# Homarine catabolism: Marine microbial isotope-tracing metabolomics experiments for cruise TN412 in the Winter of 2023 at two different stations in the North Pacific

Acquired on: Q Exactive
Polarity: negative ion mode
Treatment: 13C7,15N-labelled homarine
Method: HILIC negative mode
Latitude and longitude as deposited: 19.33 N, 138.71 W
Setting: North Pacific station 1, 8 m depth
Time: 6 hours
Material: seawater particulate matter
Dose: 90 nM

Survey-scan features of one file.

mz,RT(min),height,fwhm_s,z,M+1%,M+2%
68.013,19.56,8.5e5,28,-,-,-
132.056,19.56,8.2e5,6,-,-,-
92.024,19.56,6.8e5,28,-,-,-
82.029,19.56,5.2e5,18,-,-,-
66.009,19.56,5.0e5,14,-,-,-
61.987,19.59,6.4e5,5,-,-,-
61.987,19.67,6.5e5,6,-,-,-
61.987,19.90,6.7e5,13,-,-,-
68.013,20.07,9.5e5,10,-,-,-
136.051,20.07,5.8e5,5,-,-,-
66.008,20.10,5.5e5,10,-,-,-
61.987,20.12,6.4e5,17,-,-,-
132.983,20.13,7.0e5,83,-,-,-
83.024,20.15,2.1e6,10,1,4,-
65.013,20.15,9.9e5,9,-,-,-
132.056,20.15,8.9e5,11,1,8,-
82.029,20.15,6.0e5,10,-,-,-
122.035,20.15,5.9e5,11,-,-,-
105.045,20.15,5.0e5,10,-,-,-
91.029,20.16,1.2e6,12,-,-,-
120.056,20.16,5.0e5,11,-,-,-
106.040,20.18,5.8e6,11,1,5,1
109.040,20.18,1.9e6,11,1,5,-
107.035,20.18,1.6e6,11,1,5,-
92.024,20.18,7.0e5,11,-,-,-
145.051,20.18,6.7e5,11,-,-,-
148.051,20.18,6.2e5,11,1,7,-
106.040,20.38,2.3e6,11,-,-,-
109.040,20.38,8.5e5,7,-,-,-
107.035,20.38,5.7e5,10,-,-,-
90.970,20.43,5.1e5,191,-,-,-
61.987,20.49,5.6e5,8,-,-,-
61.987,20.65,5.8e5,12,-,-,-
135.944,20.91,5.2e5,48,-,-,-
106.040,20.94,1.7e6,4,-,-,-
83.024,20.94,6.1e5,4,-,-,-
109.040,20.94,5.5e5,4,-,-,-
61.987,21.05,5.7e5,11,-,-,-
90.970,21.07,5.1e5,18,-,-,-
61.987,21.33,6.0e5,21,-,-,-
106.040,21.39,1.5e6,8,1,5,-
109.040,21.39,5.4e5,7,-,-,-
90.970,21.46,5.0e5,39,-,-,-
61.987,21.63,5.6e5,7,-,-,-
106.040,21.71,1.5e6,13,-,-,-
83.024,21.71,6.3e5,6,-,-,-
61.987,21.75,5.4e5,7,-,-,-
132.983,21.83,7.0e5,56,-,-,-
61.987,21.85,5.2e5,6,-,-,-
61.987,22.03,5.4e5,8,-,-,-
61.987,22.16,5.7e5,10,-,-,-
106.040,22.19,5.9e5,5,-,-,-
61.987,22.33,5.6e5,7,-,-,-
90.970,22.34,5.3e5,35,-,-,-
61.987,22.48,5.5e5,6,-,-,-
90.970,22.50,5.4e5,6,-,-,-
135.944,22.56,5.6e5,107,-,-,-
61.987,22.61,5.4e5,13,-,-,-
90.970,22.81,6.1e5,15,-,-,-
61.987,22.81,5.5e5,8,-,-,-
134.035,22.96,5.1e5,7,-,-,-
132.056,22.99,8.5e5,9,1,9,-
145.051,22.99,7.5e5,58,-,-,-
136.051,23.01,9.2e5,9,-,-,-
106.040,23.03,5.4e6,84,1,6,1
107.035,23.03,1.7e6,29,1,5,-
122.035,23.03,1.0e6,11,-,-,-
98.024,23.03,5.5e5,14,-,-,-
61.987,23.03,5.5e5,24,-,-,-
132.056,23.04,7.9e5,21,1,10,-
76.990,23.16,5.3e5,14,-,-,-
61.995,23.24,3.7e6,6,-,-,-
74.993,23.26,3.3e6,480,-,-,-
132.983,23.30,8.7e5,85,-,-,-
90.970,23.32,7.6e5,41,-,-,-
76.990,23.33,4.9e5,18,-,-,-
94.992,23.40,4.8e5,81,-,-,-
76.987,23.41,1.2e6,14,-,-,-
98.024,23.41,7.4e5,17,-,-,-
86.024,23.41,6.3e5,25,-,-,-
68.013,23.43,2.4e6,20,-,-,-
73.016,23.44,6.4e5,9,-,-,-
65.013,23.49,1.5e6,40,1,5,-
136.051,23.49,1.2e6,30,-,-,-
92.024,23.49,1.2e6,106,-,-,-
98.024,23.49,1.0e6,9,-,-,-
82.029,23.49,9.9e5,20,-,-,-
107.024,23.49,9.5e5,37,-,-,-
66.009,23.49,9.0e5,43,-,-,-
108.019,23.49,7.4e5,9,-,-,-
111.019,23.49,6.1e5,27,-,-,-
93.008,23.49,5.6e5,62,-,-,-
113.035,23.49,5.1e5,22,-,-,-
148.051,23.50,9.5e5,107,-,-,-
132.056,23.50,8.4e5,20,-,-,-
105.045,23.50,6.5e5,75,-,-,-
81.045,23.50,6.0e5,50,-,-,-
65.013,23.63,1.5e6,64,-,-,-
98.024,23.63,1.1e6,7,-,-,-
95.024,23.63,1.0e6,32,-,-,-
82.029,23.63,9.6e5,8,-,-,-
86.024,23.63,8.9e5,14,-,-,-
108.019,23.63,6.9e5,5,1,5,-
99.019,23.63,6.5e5,34,-,-,-
96.008,23.65,5.2e5,23,-,-,-
94.992,23.69,6.1e5,15,-,-,-
90.970,23.71,7.6e5,17,-,-,-
136.051,23.74,1.2e6,14,-,-,-
73.016,23.74,9.1e5,4,-,-,-
86.024,23.74,7.5e5,11,-,-,-
108.019,23.74,7.0e5,10,-,-,-
132.056,23.74,6.3e5,4,-,-,-
111.019,23.74,6.3e5,7,-,-,-
74.024,23.74,6.2e5,31,-,-,-
96.008,23.74,5.1e5,11,-,-,-
80.964,23.79,4.9e5,69,-,-,-
82.029,23.80,7.1e5,5,-,-,-
94.992,23.80,6.4e5,30,-,-,-
74.993,23.82,3.3e6,44,-,-,-
76.990,23.83,5.0e5,27,-,-,-
82.029,23.88,7.6e5,5,-,-,-
82.029,23.96,7.6e5,5,-,-,-
90.970,24.02,7.7e5,6,-,-,-
76.987,24.03,1.4e6,4,-,-,-
136.051,24.03,1.3e6,49,-,-,-
107.024,24.03,1.0e6,11,-,-,-
82.029,24.03,1.0e6,5,-,-,-
95.024,24.03,9.7e5,23,-,-,-
86.024,24.03,9.6e5,14,-,-,-
74.024,24.03,7.3e5,16,-,-,-
99.019,24.03,6.8e5,12,-,-,-
81.045,24.03,6.3e5,57,-,-,-
90.970,24.06,6.2e5,10,-,-,-
80.964,24.06,5.2e5,4,-,-,-
61.987,24.11,6.2e5,54,-,-,-
95.024,24.12,1.1e6,11,-,-,-
122.035,24.14,1.5e6,61,-,-,-
82.029,24.14,9.6e5,6,1,7,-
140.965,24.19,1.2e6,15,-,-,-
180.957,24.22,1.6e6,16,1,14,14
246.930,24.22,1.4e6,18,1,11,-
83.024,24.23,4.9e6,66,-,-,-
68.013,24.23,4.0e6,52,-,-,-
109.040,24.23,3.7e6,93,-,-,-
91.029,24.23,1.8e6,126,-,-,-
98.024,24.23,1.5e6,60,-,-,-
125.035,24.23,9.6e5,77,-,-,-
96.008,24.23,8.0e5,38,-,-,-
99.019,24.23,7.6e5,54,-,-,-
105.045,24.23,7.4e5,19,-,-,-
110.035,24.23,7.1e5,83,-,-,-
312.902,24.23,7.1e5,16,1,14,-
113.034,24.23,6.8e5,31,-,-,-
69.008,24.23,5.8e5,84,-,-,-
152.046,24.23,5.7e5,79,-,-,-
122.035,24.25,1.6e6,32,1,7,-
121.040,24.25,6.7e5,70,-,-,-
124.051,24.25,6.0e5,99,-,-,-
137.035,24.25,5.9e5,61,-,-,-
119.024,24.25,5.9e5,80,-,-,-
352.894,24.28,6.5e5,19,1,14,-
86.024,24.30,1.4e6,53,-,-,-
418.866,24.30,6.7e5,18,-,-,-
62.996,24.31,4.4e6,58,-,-,-
303.902,24.31,1.1e6,25,2,25,-
250.920,24.31,7.4e5,22,-,-,-
164.046,24.31,5.1e5,95,-,-,-
286.923,24.31,4.9e5,18,-,-,-
106.040,24.34,3.7e6,6,-,-,-
336.889,24.34,1.2e6,20,2,25,-
83.024,24.36,4.8e6,15,-,-,-
389.871,24.36,1.2e6,22,1,26,-
442.851,24.36,8.0e5,15,1,31,-
62.996,24.39,4.2e6,36,-,-,-
462.850,24.39,1.1e6,41,1,19,-
621.794,24.40,6.3e5,13,-,-,-
206.949,24.42,5.3e6,39,-,-,-
106.040,24.42,3.8e6,36,-,-,-
409.867,24.42,1.4e6,44,2,29,-
548.817,24.42,1.1e6,39,-,-,-
568.812,24.43,8.4e5,17,-,-,-
145.983,24.45,5.2e5,21,-,-,-
356.904,24.46,6.4e5,36,-,-,-
96.987,24.48,3.4e6,17,-,-,-
402.884,24.48,5.6e5,30,-,-,-
676.111,24.49,5.2e5,20,-,-,-
711.432,24.51,5.1e5,29,-,-,-
602.305,24.52,6.1e5,12,-,-,-
468.856,24.52,5.2e5,30,-,-,-
122.966,24.54,2.2e7,45,-,-,-
166.957,24.54,1.0e7,45,-,-,-
140.977,24.54,5.3e6,42,-,-,-
188.939,24.55,2.5e7,42,-,-,-
184.967,24.55,5.6e6,41,-,-,-
348.888,24.55,1.8e6,28,-,-,-
527.330,24.55,5.5e5,20,-,-,-
183.983,24.55,5.3e5,26,-,-,-
65.997,24.57,1.3e6,83,-,-,-
96.987,24.58,3.5e6,6,-,-,-
362.891,24.58,7.1e5,33,-,-,-
401.871,24.60,4.2e6,32,-,-,-
621.818,24.60,1.0e6,23,-,-,-
724.771,24.60,7.8e5,11,-,-,-
652.816,24.60,4.9e5,15,-,-,-
612.797,24.61,2.7e7,29,-,-,-
440.861,24.61,2.2e7,34,-,-,-
546.825,24.61,9.0e6,31,1,7,-
453.850,24.61,4.7e6,28,-,-,-
348.388,24.61,3.3e6,31,-,-,-
791.740,24.61,3.1e6,14,1,22,-
666.281,24.61,2.0e6,22,2,57,-
789.404,24.61,1.6e6,16,-,-,-
707.769,24.61,1.6e6,24,-,-,-
719.263,24.61,1.6e6,22,-,-,-
560.817,24.61,1.4e6,14,-,-,-
877.707,24.61,1.3e6,25,-,-,-
107.024,24.61,1.3e6,52,-,-,-
760.752,24.61,1.2e6,24,-,-,-
686.277,24.61,1.1e6,22,2,83,-
111.019,24.61,9.9e5,52,-,-,-
633.795,24.61,9.7e5,25,-,-,-
75.008,24.61,8.0e5,74,-,-,-
825.227,24.61,7.2e5,12,-,-,-
61.996,24.61,6.9e5,90,-,-,-
661.451,24.61,6.7e5,21,-,-,-
655.289,24.61,6.4e5,29,-,-,-
866.715,24.61,5.8e5,28,-,-,-
873.378,24.61,5.5e5,16,-,-,-
83.024,24.63,5.5e6,13,-,-,-
844.722,24.63,2.3e6,24,-,-,-
590.815,24.63,1.4e6,29,-,-,-
813.733,24.63,1.2e6,10,-,-,-
739.259,24.63,1.0e6,22,-,-,-
749.761,24.63,1.0e6,22,-,-,-
108.019,24.63,9.1e5,48,-,-,-
97.040,24.63,8.4e5,52,-,-,-
69.008,24.63,7.2e5,9,-,-,-
817.396,24.63,6.3e5,7,-,-,-
845.225,24.63,5.3e5,23,-,-,-
480.853,24.63,5.0e5,31,-,-,-
800.770,24.63,4.9e5,14,-,-,-
484.851,24.64,3.3e6,32,-,-,-
825.729,24.64,1.3e6,28,1,46,-
648.118,24.64,1.1e6,11,-,-,-
838.057,24.64,9.3e5,14,-,-,-
296.919,24.64,8.7e5,33,-,-,-
716.789,24.64,7.4e5,13,-,-,-
420.864,24.64,7.1e5,29,-,-,-
270.929,24.64,4.9e5,28,-,-,-
334.896,24.66,5.3e7,35,1,4,2
100.984,24.66,2.3e7,36,1,1,-
229.935,24.66,1.7e6,37,-,-,-
537.833,24.66,1.1e6,17,-,-,-
311.930,24.66,9.8e5,10,-,-,-
163.963,24.66,8.4e5,39,-,-,-
663.807,24.66,7.3e5,22,-,-,-
161.975,24.66,6.7e5,14,-,-,-
454.352,24.66,6.5e5,16,2,56,-
705.798,24.66,5.9e5,25,-,-,-
431.868,24.66,5.8e5,13,-,-,-
269.928,24.66,5.8e5,33,-,-,-
400.868,24.67,8.2e7,32,-,-,-
347.886,24.67,3.9e7,31,-,-,-
367.882,24.67,3.8e7,29,1,5,-
506.832,24.67,1.7e7,32,1,7,-
144.974,24.67,1.6e7,29,-,-,-
559.814,24.67,1.2e7,27,-,-,-
718.761,24.67,1.2e7,24,1,12,-
632.792,24.67,8.9e6,26,-,-,-
579.810,24.67,8.8e6,26,1,9,-
738.757,24.67,5.4e6,23,1,15,-
401.370,24.67,4.0e6,29,-,-,-
654.788,24.67,3.8e6,26,-,-,-
754.083,24.67,2.3e6,14,-,-,-
802.739,24.67,2.0e6,22,-,-,-
633.294,24.67,1.9e6,15,-,-,-
643.797,24.67,1.5e6,26,-,-,-
441.864,24.67,1.2e6,32,-,-,-
402.871,24.67,1.1e6,36,-,-,-
772.245,24.67,9.2e5,16,2,61,-
674.799,24.67,8.9e5,18,-,-,-
732.427,24.67,7.7e5,13,-,-,-
610.824,24.67,6.8e5,13,-,-,-
754.417,24.67,5.1e5,27,3,111,-
824.726,24.69,1.3e7,27,-,-,-
665.779,24.69,1.0e7,26,-,-,-
685.775,24.69,7.4e6,24,-,-,-
312.914,24.69,6.1e6,33,-,-,-
771.743,24.69,4.1e6,22,-,-,-
526.827,24.69,3.9e6,27,1,9,-
683.440,24.69,3.5e6,13,-,-,-
613.800,24.69,2.5e6,28,1,30,-
696.775,24.69,2.4e6,22,-,-,-
601.804,24.69,2.2e6,30,-,-,-
732.093,24.69,2.1e6,21,-,-,-
295.907,24.69,1.9e6,34,-,-,-
652.789,24.69,1.6e6,29,-,-,-
767.414,24.69,1.4e6,15,-,-,-
580.312,24.69,1.4e6,23,2,58,-
230.936,24.69,1.1e6,39,-,-,-
205.965,24.69,9.2e5,18,-,-,-
100.000,24.69,8.0e5,24,-,-,-
789.739,24.69,7.1e5,9,-,-,-
746.754,24.69,7.1e5,5,-,-,-
442.866,24.69,6.4e5,26,-,-,-
767.749,24.69,6.3e5,7,-,-,-
377.902,24.69,5.9e5,13,-,-,-
165.973,24.69,5.8e5,24,-,-,-
295.405,24.70,1.3e6,29,-,-,-
256.927,24.70,9.8e5,35,-,-,-
568.834,24.70,9.1e5,16,-,-,-
758.753,24.70,5.5e5,28,-,-,-
769.771,24.70,5.0e5,22,-,-,-
368.384,24.72,3.2e6,30,-,-,-
271.938,24.72,1.0e6,16,-,-,-
860.046,24.72,8.8e5,6,-,-,-
719.096,24.72,7.2e5,14,-,-,-
246.942,24.72,7.1e5,32,-,-,-
683.774,24.72,6.6e5,14,3,123,-
508.836,24.72,6.0e5,26,-,-,-
717.446,24.72,5.2e5,19,-,-,-
560.316,24.73,2.1e6,20,-,-,-
613.298,24.73,1.9e6,23,1,19,-
780.759,24.73,7.6e5,20,-,-,-
65.013,24.75,1.2e6,21,-,-,-
84.990,24.75,7.5e5,34,-,-,-
792.243,24.75,6.7e5,25,-,-,-
732.762,24.75,5.1e5,5,-,-,-
314.900,24.76,4.6e6,31,1,3,-
202.952,24.76,2.8e6,38,-,-,-
85.003,24.76,5.9e5,15,-,-,-
228.932,24.78,6.6e7,39,-,-,-
162.959,24.78,6.3e7,42,-,-,-
294.904,24.78,4.9e7,36,-,-,-
268.924,24.78,1.8e7,37,-,-,-
96.987,24.78,3.4e6,21,-,-,-
378.886,24.78,1.1e6,32,-,-,-
296.908,24.78,7.9e5,36,-,-,-
655.789,24.78,5.4e5,7,-,-,-
61.001,24.78,5.2e5,14,-,-,-
495.836,24.79,1.3e6,40,1,19,-
704.106,24.79,5.8e5,3,-,-,-
272.922,24.81,2.9e6,38,-,-,-
336.889,24.84,1.2e6,13,-,-,-
515.831,24.84,1.1e6,10,-,-,-
83.024,24.87,5.2e6,11,-,-,-
68.013,24.87,3.9e6,9,-,-,-
303.902,24.87,1.1e6,10,-,-,-
74.024,24.87,9.8e5,16,-,-,-
113.034,24.87,8.1e5,15,-,-,-
418.866,24.88,6.4e5,12,-,-,-
250.920,24.90,6.1e5,15,-,-,-
180.957,24.94,1.6e6,9,-,-,-
246.930,24.94,1.3e6,9,-,-,-
74.993,24.94,9.7e5,7,-,-,-
140.965,24.94,8.7e5,8,-,-,-
312.902,24.94,7.0e5,11,-,-,-
